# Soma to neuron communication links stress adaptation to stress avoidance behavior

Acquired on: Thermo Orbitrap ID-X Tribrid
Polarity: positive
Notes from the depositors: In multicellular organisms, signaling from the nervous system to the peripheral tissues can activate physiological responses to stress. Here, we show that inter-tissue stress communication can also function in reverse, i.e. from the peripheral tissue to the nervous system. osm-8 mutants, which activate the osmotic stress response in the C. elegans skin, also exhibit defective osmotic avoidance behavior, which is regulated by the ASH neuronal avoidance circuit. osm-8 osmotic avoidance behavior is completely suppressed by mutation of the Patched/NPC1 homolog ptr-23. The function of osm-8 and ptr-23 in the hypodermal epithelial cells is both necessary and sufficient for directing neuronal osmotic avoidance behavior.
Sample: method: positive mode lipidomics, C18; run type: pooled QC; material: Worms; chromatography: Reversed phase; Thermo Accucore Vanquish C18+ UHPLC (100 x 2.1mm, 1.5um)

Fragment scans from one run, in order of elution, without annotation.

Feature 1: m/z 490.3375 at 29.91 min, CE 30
88.1120,"100";99.0442,"39";316.0652,"33";395.3806,"29"

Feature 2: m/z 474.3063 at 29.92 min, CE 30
74.0963,"62";88.1121,"100";107.1230,"53";195.2454,"60";339.2152,"51";414.1605,"51"

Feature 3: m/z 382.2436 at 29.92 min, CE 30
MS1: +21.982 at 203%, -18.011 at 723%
52.4724,"90";57.2882,"90";60.3086,"91";70.4726,"91";93.4831,"78";107.6534,"83";197.1916,"100";338.8664,"85";348.3924,"89"

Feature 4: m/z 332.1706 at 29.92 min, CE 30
88.1126,"83";115.0743,"87";115.9724,"100";222.0430,"89";265.9950,"90"

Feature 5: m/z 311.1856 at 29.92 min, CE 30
55.6193,"75";67.3237,"75";69.9645,"81";81.5578,"84";96.5661,"91";226.0905,"100";242.8628,"80"

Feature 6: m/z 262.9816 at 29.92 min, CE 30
104.9920,"100";126.9367,"19";175.0699,"17"

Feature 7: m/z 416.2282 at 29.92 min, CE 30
88.1120,"100";95.0365,"48";108.9102,"43";297.8918,"45"

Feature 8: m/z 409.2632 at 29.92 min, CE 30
53.8872,"81";69.2078,"77";107.4224,"100";113.0596,"82";207.0593,"80";255.4539,"78";279.0317,"80"

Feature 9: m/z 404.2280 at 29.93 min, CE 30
57.6744,"43";74.0963,"59";88.1118,"100";123.0802,"46";217.5066,"44"

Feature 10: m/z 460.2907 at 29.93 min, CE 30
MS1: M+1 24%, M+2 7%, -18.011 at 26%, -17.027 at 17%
59.0602,"68";70.0713,"44";88.1121,"100";99.0438,"62";113.0593,"54";214.1725,"48"

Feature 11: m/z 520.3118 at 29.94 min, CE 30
55.2708,"76";62.8881,"68";88.1122,"100";316.1699,"76"

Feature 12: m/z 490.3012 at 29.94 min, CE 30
55.0246,"30";59.0604,"41";88.1122,"100";93.9669,"30";192.9551,"30";315.7648,"29";348.1250,"32"

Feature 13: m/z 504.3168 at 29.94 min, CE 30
88.1118,"100";165.2144,"46";227.8963,"44";260.9368,"42"

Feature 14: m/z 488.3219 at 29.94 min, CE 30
69.0451,"34";82.0346,"33";88.1118,"100";210.2494,"33"

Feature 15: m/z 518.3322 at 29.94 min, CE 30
58.5280,"55";64.8483,"59";73.2400,"56";88.1121,"100";97.0647,"66";107.3995,"60";107.5689,"64";113.7360,"59";268.5059,"66";285.2590,"61";460.6396,"78"

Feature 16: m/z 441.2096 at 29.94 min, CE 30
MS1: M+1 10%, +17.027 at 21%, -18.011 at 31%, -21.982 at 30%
65.1852,"89";79.2131,"95";201.2694,"100";303.3202,"95"

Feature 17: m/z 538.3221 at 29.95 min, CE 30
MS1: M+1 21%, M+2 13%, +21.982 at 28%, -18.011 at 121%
64.0966,"96";99.0448,"100";115.1085,"82";387.8741,"75"

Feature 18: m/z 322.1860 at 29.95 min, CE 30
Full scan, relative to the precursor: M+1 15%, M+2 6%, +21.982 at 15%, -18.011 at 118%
190.1046,"91";202.1662,"89";207.0742,"97";279.8375,"100"

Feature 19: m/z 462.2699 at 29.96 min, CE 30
88.1122,"100";102.1275,"59";109.9628,"53";121.1012,"56"

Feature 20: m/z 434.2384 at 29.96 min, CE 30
59.0605,"60";74.0965,"98";80.9673,"40";88.1119,"100";387.8195,"40"

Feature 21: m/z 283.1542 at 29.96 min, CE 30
51.1911,"45";56.1332,"53";104.9921,"100";135.2867,"48";206.9131,"52";283.1516,"65"

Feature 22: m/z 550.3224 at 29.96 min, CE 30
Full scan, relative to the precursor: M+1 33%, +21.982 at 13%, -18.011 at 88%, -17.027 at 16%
88.1474,"95";95.0109,"90";123.0812,"100";411.3769,"93"

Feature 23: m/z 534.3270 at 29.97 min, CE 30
73.9624,"97";97.0644,"95";115.0755,"100";137.0947,"93";447.0308,"87"

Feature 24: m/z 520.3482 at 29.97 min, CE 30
83.2818,"95";113.0594,"100";119.7922,"81";206.4211,"82";236.2509,"92";250.5704,"88";414.2119,"87"

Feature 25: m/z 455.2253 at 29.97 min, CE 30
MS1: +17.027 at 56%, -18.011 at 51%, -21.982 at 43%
54.8342,"71";59.0606,"100";61.5780,"76";122.7549,"73";215.5490,"67"

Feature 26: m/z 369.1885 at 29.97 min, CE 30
50.5070,"67";209.0781,"100"

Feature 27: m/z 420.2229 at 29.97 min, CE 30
52.4248,"79";74.0965,"100";77.6720,"70";224.0184,"72";365.8920,"73"

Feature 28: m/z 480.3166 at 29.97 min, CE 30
57.0336,"100";66.0033,"81";97.0643,"93";229.8847,"84"

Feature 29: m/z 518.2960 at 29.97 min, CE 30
59.0605,"46";88.1119,"100";98.1892,"42";101.7718,"47";113.0604,"56";117.2047,"46";150.3426,"43";336.4438,"47";345.4993,"46"

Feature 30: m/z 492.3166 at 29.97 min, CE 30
59.0603,"100";69.4394,"37";78.3963,"43";88.1121,"47";110.7477,"47"

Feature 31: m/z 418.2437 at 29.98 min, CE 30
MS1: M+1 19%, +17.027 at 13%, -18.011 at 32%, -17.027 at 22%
74.0964,"100";88.1123,"62";97.0651,"45";99.0440,"56";144.9301,"45";190.9569,"43";292.7630,"43";313.9333,"53";316.8993,"40"

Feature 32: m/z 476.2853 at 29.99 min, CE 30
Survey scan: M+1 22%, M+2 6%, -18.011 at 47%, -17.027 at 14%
51.4198,"63";77.6903,"58";79.8394,"71";88.1124,"97";93.6928,"60";99.0434,"100";106.5425,"58";153.4234,"65";185.0531,"66";255.5296,"68";387.5158,"63"

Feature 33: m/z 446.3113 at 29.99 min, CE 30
59.0605,"31";88.1119,"100";97.0650,"36";99.0435,"32";102.1277,"34";116.8793,"26";139.1160,"29";204.9579,"27"

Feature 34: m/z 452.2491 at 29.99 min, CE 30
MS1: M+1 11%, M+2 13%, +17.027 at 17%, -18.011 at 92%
51.0735,"93";91.0170,"82";172.1456,"96";228.8585,"100"

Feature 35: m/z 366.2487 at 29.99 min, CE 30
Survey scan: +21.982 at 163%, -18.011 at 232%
60.0804,"91";82.9782,"84";138.9501,"100";254.2770,"93"

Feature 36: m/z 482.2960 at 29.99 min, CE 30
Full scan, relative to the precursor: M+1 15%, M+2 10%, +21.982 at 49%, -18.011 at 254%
55.8965,"100";184.9629,"90";190.2249,"96";229.8530,"95";389.3799,"94";431.9471,"99"

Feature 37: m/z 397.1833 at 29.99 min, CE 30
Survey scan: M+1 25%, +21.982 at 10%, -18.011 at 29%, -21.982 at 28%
193.1204,"79";209.0795,"95";244.6894,"100"

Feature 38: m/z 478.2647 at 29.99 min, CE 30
85.0067,"63";88.1124,"64";97.0647,"100";123.0811,"83";126.1178,"65";225.9315,"71"

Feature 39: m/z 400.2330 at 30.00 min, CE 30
88.1115,"100";102.1279,"89";120.0882,"88";391.0844,"79"
